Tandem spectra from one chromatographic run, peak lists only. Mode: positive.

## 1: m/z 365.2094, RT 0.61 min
129.1019 [31]
130.0840 [29]
141.0624 [23]
141.1019 [32]
147.1126 [27]
157.0969 [100]
158.0985 [20]
159.0776 [28]
169.0955 [19]
185.0903 [43]
185.1649 [22]
226.1143 [39]
244.1293 [25]
245.1117 [32]
256.1267 [21]
262.1378 [62]
284.1222 [49]
333.1747 [31]

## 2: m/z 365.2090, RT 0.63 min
129.1016 [46]
130.0857 [30]
141.0999 [31]
147.1103 [42]
157.0961 [74]
167.0824 [18]
169.0937 [19]
184.1064 [16]
185.0902 [46]
185.1631 [50]
186.1672 [16]
226.1154 [21]
238.1190 [29]
244.1252 [19]
256.1250 [30]
262.1388 [100]
284.1210 [47]
333.1741 [52]

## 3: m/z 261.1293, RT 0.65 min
82.0863 [10]
105.0821 [10]
109.0537 [10]
134.0461 [10]
136.9291 [11]
140.0026 [10]
140.0840 [10]
141.0678 [10]
160.1096 [11]
172.9513 [10]
179.0588 [10]
183.0871 [10]
193.2157 [11]
195.0770 [10]
197.1250 [16]
200.0250 [10]
256.0586 [11]
261.1270 [100]

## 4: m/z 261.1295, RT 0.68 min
114.0503 [8]
125.0828 [8]
127.0289 [8]
136.9198 [17]
150.0701 [8]
152.1006 [10]
162.0674 [8]
169.9062 [9]
173.1239 [8]
174.1192 [8]
175.1187 [9]
184.1052 [10]
195.1131 [8]
199.0702 [8]
215.9061 [8]
245.1026 [9]
259.1118 [9]
261.1281 [100]

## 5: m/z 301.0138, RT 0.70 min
102.0898 [4]
107.0590 [14]
108.0678 [31]
146.0673 [4]
159.0748 [7]
169.0616 [7]
170.0659 [6]
180.0283 [4]
184.0747 [4]
185.0801 [59]
186.0878 [100]
187.0909 [19]
204.0317 [13]
206.0279 [7]
219.0424 [14]
221.0571 [60]
222.0604 [9]
223.0532 [23]

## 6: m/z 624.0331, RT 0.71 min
393.9685 [4]
413.9750 [2]
415.9707 [2]
455.9848 [3]
475.9912 [4]
477.9879 [6]
540.0047 [12]
558.0150 [3]
622.0287 [100]
624.0320 [2]

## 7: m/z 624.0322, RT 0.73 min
393.9677 [3]
413.9736 [3]
415.9684 [2]
455.9854 [3]
475.9916 [3]
477.9877 [5]
540.0040 [12]
558.0140 [4]
622.0286 [100]
624.0322 [2]

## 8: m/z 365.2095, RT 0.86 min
129.1009 [48]
130.0847 [28]
141.1006 [33]
147.1118 [41]
157.0951 [80]
167.0791 [21]
169.0951 [23]
185.0903 [69]
185.1636 [54]
209.0917 [15]
212.1362 [14]
213.1599 [16]
244.1260 [18]
245.1091 [16]
262.1376 [100]
284.1221 [48]
302.1326 [15]
333.1736 [39]

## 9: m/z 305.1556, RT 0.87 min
91.0555 [8]
100.0233 [7]
108.0669 [13]
110.0713 [9]
130.0308 [7]
132.1031 [9]
143.1181 [9]
145.0616 [12]
146.0600 [7]
148.0385 [10]
158.9779 [7]
185.0783 [11]
186.0873 [25]
189.1208 [9]
210.1186 [8]
221.1013 [7]
223.0563 [10]
305.1545 [100]

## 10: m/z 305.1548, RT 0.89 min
100.0397 [10]
102.0366 [12]
104.0456 [7]
113.0739 [8]
129.1036 [11]
130.0531 [8]
137.9687 [7]
146.0241 [13]
148.0401 [13]
148.0898 [8]
168.0768 [9]
178.0655 [8]
185.0835 [12]
186.0900 [15]
188.0735 [9]
223.0562 [12]
224.0551 [10]
305.1560 [100]

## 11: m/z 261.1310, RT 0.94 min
99.0877 [5]
114.0547 [5]
114.9758 [5]
129.0986 [6]
140.9972 [6]
141.9761 [5]
148.0632 [6]
152.1085 [5]
155.0594 [6]
156.0262 [5]
156.9667 [5]
166.0958 [5]
183.9760 [5]
187.0272 [5]
187.9445 [6]
198.1142 [11]
245.1185 [8]
261.1296 [100]

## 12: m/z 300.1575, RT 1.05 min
110.0692 [11]
145.0335 [13]
152.0590 [19]
171.0860 [16]
181.0611 [18]
183.0846 [14]
185.0803 [18]
186.0875 [25]
187.0942 [19]
204.0401 [13]
209.0969 [13]
215.1046 [24]
222.0452 [11]
225.0894 [14]
227.1023 [12]
241.0800 [16]
250.1213 [15]
300.1557 [100]

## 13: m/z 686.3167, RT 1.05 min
112.0505 [15]
136.0608 [20]
152.0566 [16]
226.1487 [17]
244.1637 [25]
261.1249 [20]
301.1875 [24]
312.0471 [13]
364.8201 [16]
380.2245 [16]
398.2361 [100]
399.2403 [19]
425.1375 [14]
429.2543 [15]
471.7463 [12]
578.0035 [13]
602.0267 [15]
686.3152 [46]

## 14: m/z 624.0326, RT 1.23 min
393.9690 [3]
413.9758 [2]
415.9693 [3]
455.9858 [4]
475.9914 [4]
477.9872 [5]
540.0042 [14]
558.0143 [4]
622.0288 [100]
624.0319 [2]

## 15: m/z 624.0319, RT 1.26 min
331.9510 [2]
393.9684 [4]
413.9756 [2]
415.9707 [2]
455.9863 [3]
475.9915 [3]
477.9869 [6]
540.0043 [13]
541.0063 [2]
558.0150 [5]
622.0283 [100]
624.0309 [3]

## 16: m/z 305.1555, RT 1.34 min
110.0694 [11]
119.0656 [5]
130.0467 [4]
130.0649 [5]
169.0395 [5]
172.1125 [4]
191.0942 [4]
199.1210 [5]
209.1602 [4]
219.0431 [5]
226.1129 [4]
232.0489 [5]
234.8736 [4]
272.1350 [4]
278.8358 [5]
286.1393 [4]
295.3617 [5]
305.1548 [100]

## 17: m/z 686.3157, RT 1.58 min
136.0594 [22]
143.1248 [12]
191.0475 [12]
226.1538 [15]
232.0974 [15]
244.1633 [27]
261.1228 [80]
262.1254 [19]
318.0027 [13]
348.0664 [16]
398.2397 [100]
399.2433 [33]
407.8606 [13]
428.0267 [15]
539.9982 [17]
622.0320 [22]
623.0341 [22]
686.3089 [36]

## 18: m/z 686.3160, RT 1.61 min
98.9729 [14]
159.0574 [31]
226.1543 [18]
244.1650 [45]
252.0971 [18]
261.1255 [100]
262.1246 [19]
301.1841 [30]
348.0695 [20]
386.1407 [21]
398.2380 [56]
398.2878 [22]
399.2412 [48]
513.2759 [17]
586.7391 [14]
622.0305 [40]
623.0409 [21]
686.3127 [65]

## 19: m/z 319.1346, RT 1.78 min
110.0693 [26]
129.1008 [28]
130.0636 [17]
146.0586 [30]
150.9629 [17]
159.0886 [35]
159.8508 [17]
168.0742 [17]
173.1319 [23]
185.1399 [19]
188.0692 [100]
192.0765 [17]
207.7567 [17]
242.8735 [17]
243.0749 [18]
253.1061 [18]
261.1259 [25]
319.1339 [69]

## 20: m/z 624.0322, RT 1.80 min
393.9684 [3]
413.9753 [3]
455.9846 [3]
475.9914 [3]
477.9875 [5]
540.0043 [13]
558.0150 [4]
622.0285 [100]
624.0319 [2]

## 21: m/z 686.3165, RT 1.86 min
126.0698 [14]
131.0643 [14]
152.0543 [20]
159.0565 [13]
166.0830 [14]
244.1635 [56]
261.1264 [58]
283.1710 [20]
301.1824 [42]
302.1836 [15]
398.2379 [100]
399.2417 [34]
400.2386 [18]
455.9877 [13]
513.2632 [17]
622.0231 [20]
623.0397 [14]
686.3165 [79]

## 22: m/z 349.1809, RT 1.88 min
110.0672 [11]
126.0973 [11]
136.0605 [18]
145.9663 [10]
146.0576 [10]
152.0554 [18]
158.0689 [10]
165.0383 [10]
183.1062 [10]
185.0507 [10]
192.0462 [11]
216.0934 [10]
225.0650 [10]
238.1139 [11]
274.1851 [13]
278.0530 [12]
323.2278 [12]
349.1833 [100]

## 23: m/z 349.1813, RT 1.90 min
98.0614 [7]
116.0717 [7]
120.0800 [10]
128.1112 [9]
138.0948 [7]
143.1128 [8]
146.9695 [11]
165.0036 [7]
169.0653 [9]
171.1107 [8]
209.1256 [7]
241.0121 [7]
244.1638 [7]
248.1434 [9]
250.0540 [7]
262.0031 [7]
293.0294 [8]
349.1806 [100]

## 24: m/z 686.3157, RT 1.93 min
136.0630 [14]
152.0548 [26]
155.0811 [25]
174.0562 [11]
182.0746 [15]
244.1624 [29]
261.1263 [25]
270.1466 [11]
301.1823 [23]
302.1783 [14]
348.0656 [12]
380.2267 [11]
398.2371 [100]
399.2411 [38]
540.0023 [18]
622.0240 [26]
623.0309 [12]
686.3130 [50]

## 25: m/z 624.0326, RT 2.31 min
393.9684 [4]
455.9848 [3]
475.9916 [3]
477.9883 [4]
540.0044 [12]
541.0090 [2]
558.0135 [4]
622.0289 [100]
624.0347 [2]

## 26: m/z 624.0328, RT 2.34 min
393.9683 [3]
413.9760 [2]
455.9843 [3]
475.9917 [4]
477.9877 [4]
540.0043 [11]
558.0134 [5]
622.0289 [100]
624.0312 [2]

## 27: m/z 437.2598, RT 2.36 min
102.0533 [33]
110.0734 [27]
112.0873 [39]
129.1010 [100]
130.0850 [48]
157.0609 [33]
187.1078 [38]
211.1531 [45]
225.1212 [35]
228.1768 [33]
240.1321 [29]
244.1640 [76]
245.1700 [31]
253.1631 [64]
258.1529 [35]
357.2494 [28]
371.2422 [37]
399.2326 [95]

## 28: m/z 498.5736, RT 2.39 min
112.0499 [33]
130.0471 [14]
135.0293 [31]
136.0603 [88]
136.0955 [13]
152.0561 [100]
153.0580 [15]
162.0677 [15]
246.0842 [15]
288.0373 [27]
293.0967 [13]
297.9879 [15]
306.0459 [17]
348.0679 [13]
368.0013 [21]
386.0172 [37]
387.0127 [18]
482.0374 [12]

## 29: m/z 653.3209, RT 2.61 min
120.0787 [27]
136.0582 [16]
138.0556 [10]
175.1165 [22]
189.0881 [12]
215.1040 [8]
229.1180 [12]
231.1107 [10]
259.1027 [22]
259.1352 [10]
277.1137 [9]
316.1586 [8]
350.1676 [8]
360.1485 [12]
388.2151 [9]
429.1968 [9]
635.3095 [9]
653.3222 [100]

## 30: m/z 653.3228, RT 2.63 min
110.0678 [17]
120.0790 [13]
129.1007 [14]
136.0603 [12]
152.0522 [13]
158.0928 [9]
175.1175 [20]
185.0901 [11]
199.1010 [8]
223.1113 [8]
231.1101 [9]
259.1041 [12]
259.1402 [8]
293.1113 [8]
324.1630 [10]
360.1548 [8]
360.1901 [15]
653.3232 [100]

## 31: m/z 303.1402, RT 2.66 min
110.0701 [11]
130.1035 [7]
140.0288 [7]
144.0467 [7]
148.1074 [7]
151.0827 [7]
170.0556 [8]
171.1109 [10]
172.0796 [8]
184.9859 [7]
188.0669 [7]
190.0533 [10]
199.1043 [7]
215.1128 [7]
234.1523 [7]
236.0511 [7]
291.1714 [7]
303.1398 [100]

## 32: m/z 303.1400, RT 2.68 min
104.0517 [7]
110.0256 [7]
113.0190 [7]
122.0712 [7]
129.1026 [10]
146.0537 [7]
158.0965 [8]
166.1343 [7]
172.0535 [7]
173.1314 [6]
177.0618 [7]
179.0724 [7]
213.1175 [7]
215.1449 [6]
216.0439 [8]
258.1405 [7]
288.1087 [8]
303.1400 [100]

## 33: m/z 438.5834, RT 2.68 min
110.0698 [29]
129.1009 [100]
130.1029 [16]
141.0975 [19]
152.0551 [32]
161.0919 [15]
167.0856 [17]
169.0969 [32]
185.0907 [34]
185.1634 [40]
199.1043 [18]
209.0963 [16]
216.0982 [22]
244.1291 [24]
266.1142 [16]
284.1238 [24]
315.1730 [22]
412.2153 [16]

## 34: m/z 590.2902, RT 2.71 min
110.0706 [100]
111.0749 [25]
152.0509 [19]
155.0800 [18]
157.0946 [18]
169.0967 [24]
185.0916 [30]
195.0828 [18]
212.1042 [21]
217.0779 [18]
218.0762 [20]
218.1526 [23]
230.1180 [21]
242.1134 [24]
298.1449 [18]
303.1404 [26]
312.1528 [21]
452.1880 [18]

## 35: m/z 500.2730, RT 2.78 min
110.0681 [15]
127.0516 [17]
129.0986 [14]
136.0737 [26]
152.0552 [100]
155.0804 [24]
173.1253 [17]
181.0557 [12]
212.0980 [14]
217.0815 [36]
224.1012 [13]
244.0920 [19]
245.0758 [13]
258.1435 [16]
268.1660 [16]
288.0377 [17]
313.1580 [12]
348.0683 [14]

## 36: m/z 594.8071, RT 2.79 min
110.0701 [100]
127.0856 [39]
129.1026 [19]
136.0743 [17]
155.0810 [19]
156.0760 [25]
167.0887 [26]
177.0636 [18]
178.0584 [29]
195.0866 [43]
195.1122 [18]
207.1210 [20]
223.0786 [17]
235.1187 [19]
252.1325 [17]
269.1583 [18]
349.1579 [19]
390.1842 [29]

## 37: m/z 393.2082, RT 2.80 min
110.0700 [6]
115.0868 [3]
120.0791 [10]
129.1001 [10]
130.0629 [5]
136.0749 [10]
143.0441 [3]
155.0811 [4]
156.0758 [3]
157.0982 [3]
158.0863 [3]
159.0854 [4]
169.1313 [3]
175.1181 [3]
216.1316 [3]
241.0765 [3]
269.1239 [4]
393.2078 [100]

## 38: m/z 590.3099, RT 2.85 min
110.0703 [100]
125.0680 [16]
129.1018 [94]
147.1140 [17]
155.0819 [21]
156.0748 [24]
174.0593 [16]
183.1446 [21]
195.0842 [23]
195.1107 [14]
213.1133 [16]
229.1151 [16]
230.1108 [15]
231.0952 [16]
240.1325 [27]
264.1403 [15]
480.2469 [17]
533.2546 [15]

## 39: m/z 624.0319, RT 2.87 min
393.9695 [3]
413.9739 [3]
455.9847 [3]
475.9906 [4]
477.9871 [6]
540.0048 [10]
558.0150 [5]
622.0290 [100]
624.0311 [2]

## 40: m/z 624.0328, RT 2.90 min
393.9693 [3]
455.9853 [3]
475.9917 [3]
477.9876 [5]
540.0047 [10]
558.0146 [3]
622.0290 [100]
624.0318 [3]

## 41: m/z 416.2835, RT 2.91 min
101.0684 [25]
110.0694 [52]
112.0469 [22]
115.0824 [19]
123.0924 [23]
129.1025 [100]
136.0716 [37]
138.0855 [20]
152.0567 [19]
155.1138 [19]
157.0952 [24]
223.1083 [25]
237.1381 [19]
319.1394 [24]
326.1364 [22]
339.1374 [20]
341.1458 [22]
380.1850 [21]

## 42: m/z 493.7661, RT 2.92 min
110.0700 [47]
129.1003 [100]
136.0614 [38]
141.1028 [24]
152.0585 [28]
157.0952 [29]
169.0948 [27]
185.1292 [18]
186.1196 [19]
195.1131 [27]
199.1040 [34]
200.1047 [19]
256.1696 [20]
266.1216 [20]
266.1492 [28]
365.2202 [19]
414.2702 [34]
428.2537 [19]

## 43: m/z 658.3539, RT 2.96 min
110.0703 [100]
127.0849 [34]
129.1018 [40]
136.0570 [33]
152.0550 [47]
155.0817 [56]
156.0761 [40]
169.0952 [42]
171.1143 [36]
203.0732 [36]
235.1177 [59]
236.1214 [32]
245.1128 [55]
246.7896 [34]
268.1655 [34]
355.2038 [34]
511.3223 [55]
543.2590 [37]

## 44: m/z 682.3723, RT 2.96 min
102.0518 [28]
110.0707 [68]
129.1005 [33]
155.0786 [37]
156.0756 [44]
167.0856 [43]
178.0583 [28]
195.1075 [47]
226.1539 [38]
230.0729 [27]
240.1351 [47]
241.0774 [33]
264.1434 [28]
311.1643 [31]
342.1293 [100]
343.1360 [33]
360.1414 [34]
479.2577 [31]

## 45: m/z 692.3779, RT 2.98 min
110.0699 [86]
129.1021 [58]
136.0650 [33]
141.1011 [41]
146.0631 [37]
169.0953 [94]
212.0972 [36]
213.0835 [81]
240.1325 [99]
241.0802 [58]
244.0898 [39]
275.2033 [44]
283.1776 [34]
337.1781 [35]
342.1292 [100]
360.1375 [37]
408.2195 [41]
414.1624 [39]

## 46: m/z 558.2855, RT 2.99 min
110.0704 [79]
120.0790 [59]
129.1009 [100]
130.0862 [41]
140.0701 [37]
155.0812 [49]
183.1451 [48]
185.0883 [58]
203.1007 [100]
212.1025 [45]
219.1469 [53]
230.1175 [38]
231.0962 [70]
240.1315 [38]
258.1079 [38]
258.1426 [37]
337.1455 [42]
533.2565 [38]

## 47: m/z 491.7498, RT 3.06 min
102.0527 [49]
110.0700 [53]
129.1007 [100]
136.0739 [70]
141.0668 [48]
148.0605 [40]
156.0738 [96]
159.0748 [61]
173.1275 [46]
187.0691 [62]
189.0696 [40]
201.1212 [63]
216.0959 [68]
227.1123 [88]
233.0949 [47]
242.1087 [40]
258.1040 [91]
287.1340 [53]

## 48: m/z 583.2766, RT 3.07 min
102.0536 [40]
110.0677 [34]
115.0884 [30]
120.0790 [45]
129.0641 [56]
129.1014 [55]
136.0736 [76]
173.0919 [28]
175.1159 [100]
201.0855 [50]
226.1520 [29]
227.0991 [31]
230.1100 [29]
247.1018 [31]
258.1049 [52]
488.2805 [30]
498.2481 [28]
558.0192 [31]

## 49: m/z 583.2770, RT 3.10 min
102.0537 [78]
110.0707 [51]
129.0639 [69]
129.0992 [60]
131.0819 [40]
136.0753 [100]
159.0910 [43]
174.0633 [34]
175.1152 [91]
187.0680 [59]
213.0869 [34]
226.1161 [43]
247.1055 [45]
258.1050 [94]
270.1387 [35]
272.1199 [36]
329.1411 [33]
488.2855 [41]

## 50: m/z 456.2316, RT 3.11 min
110.0698 [41]
129.0641 [9]
141.0645 [27]
156.0753 [100]
157.0769 [15]
158.0910 [16]
159.0754 [65]
171.0755 [10]
186.0853 [17]
187.0690 [35]
187.1415 [10]
209.1012 [20]
215.1331 [9]
216.0966 [55]
227.1116 [60]
287.1333 [44]
326.1815 [10]
397.2153 [10]

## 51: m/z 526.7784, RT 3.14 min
102.0551 [29]
120.0782 [20]
129.1014 [100]
133.0605 [19]
136.0721 [22]
171.0744 [22]
171.1111 [31]
181.0951 [18]
187.1438 [52]
188.1020 [25]
195.0780 [20]
197.1286 [21]
198.0881 [20]
199.1058 [31]
216.0987 [18]
225.1175 [18]
240.1320 [25]
430.2172 [18]

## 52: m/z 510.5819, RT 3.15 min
102.0536 [22]
110.0702 [46]
129.1007 [19]
136.0749 [100]
155.0813 [18]
175.1185 [35]
181.1051 [18]
201.0852 [20]
209.1017 [34]
258.1073 [20]
266.1240 [31]
287.1342 [20]
304.1610 [24]
337.1951 [22]
365.1906 [21]
417.2452 [28]
488.2823 [44]
489.2836 [21]

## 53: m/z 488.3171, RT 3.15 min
110.0698 [39]
120.0787 [26]
129.1005 [100]
130.0475 [19]
130.1040 [17]
136.0746 [20]
156.0754 [25]
167.1197 [23]
169.0952 [17]
173.1256 [23]
183.0703 [20]
186.1212 [23]
187.1048 [21]
201.1217 [26]
226.1190 [27]
254.1443 [16]
257.1578 [16]
286.0990 [16]

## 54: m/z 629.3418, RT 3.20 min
110.0681 [28]
112.0485 [22]
129.1003 [100]
136.0730 [28]
147.0742 [24]
171.1116 [21]
181.0978 [17]
183.1457 [25]
199.1077 [20]
211.1486 [17]
216.1313 [20]
226.1567 [21]
241.0787 [21]
242.1149 [17]
243.1170 [23]
255.1460 [18]
257.1212 [19]
258.1037 [20]

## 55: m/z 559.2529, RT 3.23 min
101.0703 [34]
102.0530 [56]
104.0526 [62]
110.0696 [81]
129.1005 [96]
130.0467 [39]
133.0595 [59]
136.0733 [100]
155.0819 [32]
157.0950 [39]
167.0874 [58]
173.0899 [35]
181.0967 [33]
210.0948 [40]
231.0970 [46]
233.1268 [79]
261.1224 [34]
287.1761 [32]

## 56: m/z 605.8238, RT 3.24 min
110.0700 [21]
120.0796 [21]
129.1004 [100]
136.0744 [21]
144.0632 [32]
148.0600 [22]
156.0749 [28]
169.0928 [26]
183.1116 [21]
187.1070 [27]
189.0854 [39]
201.1254 [29]
215.1388 [29]
258.1098 [29]
258.1436 [21]
266.1476 [22]
286.0993 [22]
286.1368 [21]

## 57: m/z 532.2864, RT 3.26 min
110.0706 [36]
114.0535 [18]
120.0793 [29]
126.0536 [26]
127.0868 [24]
129.1014 [42]
136.0635 [33]
139.0871 [23]
152.0559 [57]
175.1188 [32]
187.1080 [21]
201.1210 [25]
245.0970 [28]
271.1741 [26]
308.1687 [19]
327.1707 [18]
396.2106 [23]
532.2858 [100]

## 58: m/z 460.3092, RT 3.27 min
110.0705 [84]
112.0856 [22]
120.0814 [30]
129.1017 [57]
133.0847 [27]
136.0739 [100]
138.0886 [29]
156.0761 [27]
159.1090 [22]
175.1155 [36]
183.1103 [45]
185.0901 [24]
201.1225 [58]
202.1241 [26]
213.0860 [52]
226.1556 [48]
227.1107 [28]
283.1430 [24]

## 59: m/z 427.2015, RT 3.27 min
104.0517 [46]
110.0693 [42]
116.0688 [34]
120.0794 [89]
129.1016 [92]
136.0730 [47]
141.0650 [34]
146.0597 [45]
158.0912 [30]
159.1089 [31]
167.0816 [39]
175.1166 [100]
187.1016 [37]
195.1076 [30]
201.1218 [45]
235.1076 [43]
401.2254 [53]
427.1996 [38]

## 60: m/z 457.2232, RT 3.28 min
102.0546 [12]
110.0709 [10]
120.0793 [51]
129.1017 [19]
136.0745 [100]
137.0781 [11]
138.0910 [11]
154.0600 [13]
156.0750 [18]
158.0898 [11]
175.1175 [41]
183.1127 [27]
191.1184 [12]
201.1215 [41]
226.1505 [11]
227.1057 [15]
283.1438 [17]
375.1959 [29]

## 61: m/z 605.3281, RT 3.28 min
102.0525 [27]
110.0709 [57]
129.1008 [100]
152.0552 [29]
155.0789 [32]
156.0760 [36]
159.0773 [29]
159.1110 [35]
183.1451 [32]
195.0829 [31]
199.1065 [35]
200.9298 [32]
217.0789 [30]
227.1124 [25]
316.1480 [28]
349.1583 [25]
397.2071 [29]
550.3422 [25]

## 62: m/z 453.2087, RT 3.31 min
102.0549 [22]
110.0714 [35]
120.0780 [41]
127.0838 [34]
129.1030 [61]
136.0743 [36]
147.1115 [32]
152.0531 [26]
155.0808 [35]
159.1098 [32]
169.0945 [22]
186.1190 [24]
209.0913 [29]
224.1757 [25]
254.1532 [25]
255.1421 [25]
451.2089 [25]
453.2094 [100]

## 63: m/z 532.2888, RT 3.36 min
104.0523 [25]
110.0699 [19]
120.0800 [21]
129.1020 [31]
136.0727 [22]
155.0809 [12]
158.0906 [14]
171.0768 [13]
175.1185 [34]
187.1066 [12]
197.1277 [12]
201.1206 [12]
212.1030 [11]
217.1358 [33]
227.1016 [11]
245.0924 [32]
271.1770 [26]
532.2895 [100]

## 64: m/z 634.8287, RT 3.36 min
110.0712 [29]
126.0534 [25]
129.1007 [52]
136.0619 [43]
143.1163 [42]
159.0752 [100]
171.0716 [23]
171.1115 [25]
183.1464 [28]
185.0900 [22]
187.0695 [76]
187.1053 [31]
188.0703 [26]
189.0927 [22]
199.0710 [49]
201.1243 [28]
217.0809 [33]
258.1045 [42]

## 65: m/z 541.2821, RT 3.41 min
115.0854 [34]
120.0786 [95]
129.1015 [100]
136.0749 [44]
143.1171 [39]
155.0784 [38]
171.1093 [38]
175.1189 [39]
184.1063 [36]
185.0908 [48]
187.0708 [41]
201.1224 [39]
213.0860 [57]
226.1169 [33]
226.1532 [40]
227.1091 [59]
286.1389 [35]
287.1337 [43]

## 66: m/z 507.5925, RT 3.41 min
110.0707 [35]
120.0798 [54]
129.1008 [100]
136.0742 [77]
147.1137 [35]
152.0536 [54]
155.0808 [69]
173.0907 [47]
183.1489 [40]
199.0717 [42]
201.1222 [40]
223.1072 [35]
226.1547 [41]
228.1045 [41]
233.1273 [41]
238.0742 [37]
327.2120 [87]
482.2924 [36]

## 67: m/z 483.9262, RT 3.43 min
110.0679 [33]
120.0781 [11]
129.0980 [22]
141.0617 [6]
156.0720 [30]
157.0898 [8]
171.1443 [30]
186.0828 [12]
186.1194 [6]
199.1377 [9]
209.0965 [10]
228.1284 [9]
257.1171 [8]
266.1542 [15]
319.1318 [10]
337.1895 [6]
481.2504 [100]
482.2534 [47]

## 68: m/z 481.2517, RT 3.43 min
110.0675 [11]
120.0773 [6]
129.0987 [9]
136.0731 [2]
141.0613 [2]
156.0726 [12]
158.0892 [3]
171.1079 [3]
171.1443 [11]
186.0820 [5]
186.1182 [3]
199.1389 [4]
209.0975 [4]
228.1300 [6]
266.1548 [5]
319.1310 [4]
414.2636 [3]
481.2520 [100]

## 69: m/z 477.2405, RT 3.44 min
110.0674 [56]
120.0775 [79]
121.0812 [30]
129.0983 [100]
130.0602 [38]
133.0817 [76]
134.0853 [30]
136.0709 [62]
141.0607 [29]
156.0721 [40]
159.0840 [29]
169.0918 [43]
175.0617 [33]
177.1055 [65]
183.1448 [28]
187.0993 [38]
214.0257 [66]
240.1254 [44]

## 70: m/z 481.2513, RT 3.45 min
102.0515 [2]
110.0683 [4]
120.0776 [10]
129.0989 [14]
136.0726 [3]
156.0738 [3]
171.1440 [4]
181.0554 [2]
186.1185 [5]
209.0954 [2]
217.0761 [5]
260.1895 [3]
268.1321 [2]
283.1706 [4]
317.2085 [3]
319.1332 [2]
414.2602 [3]
481.2515 [100]

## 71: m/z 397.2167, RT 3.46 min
110.0702 [12]
120.0772 [100]
129.0986 [45]
130.0824 [39]
147.1090 [41]
171.1083 [35]
173.1229 [34]
175.1034 [16]
181.0924 [45]
185.0873 [12]
199.1021 [14]
201.1176 [17]
207.1071 [43]
230.1438 [14]
248.1538 [47]
249.1594 [13]
282.1382 [27]
349.1998 [25]

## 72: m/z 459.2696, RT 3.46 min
110.0675 [30]
120.0771 [27]
129.0987 [86]
133.0816 [49]
136.0726 [36]
141.0953 [26]
142.0847 [23]
147.1099 [24]
169.0912 [31]
177.1057 [69]
183.1046 [31]
187.1019 [38]
195.0877 [23]
197.1225 [28]
204.1272 [28]
214.0262 [100]
239.1484 [25]
244.1599 [30]

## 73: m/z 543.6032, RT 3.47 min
116.0676 [19]
127.0474 [25]
129.0989 [48]
145.0570 [14]
147.1077 [22]
161.0878 [15]
173.0504 [21]
183.1065 [15]
185.0871 [41]
201.1178 [28]
213.0809 [82]
226.1496 [100]
246.1742 [25]
284.1162 [59]
286.1296 [20]
355.1874 [17]
383.1842 [19]
471.3174 [32]

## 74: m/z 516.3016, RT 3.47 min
116.0668 [8]
129.0994 [11]
175.1137 [14]
183.1423 [8]
197.1252 [10]
201.1175 [8]
215.1326 [8]
225.1173 [22]
253.1581 [21]
257.1535 [20]
271.1713 [7]
370.2348 [11]
387.2276 [7]
399.2255 [12]
400.2231 [8]
417.2351 [100]
418.2382 [16]
516.3019 [98]

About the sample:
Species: Homo sapiens
Mass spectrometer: maXis
Method: aqueous extract, maXis
Material: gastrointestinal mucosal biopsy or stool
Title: Human dataset
Repository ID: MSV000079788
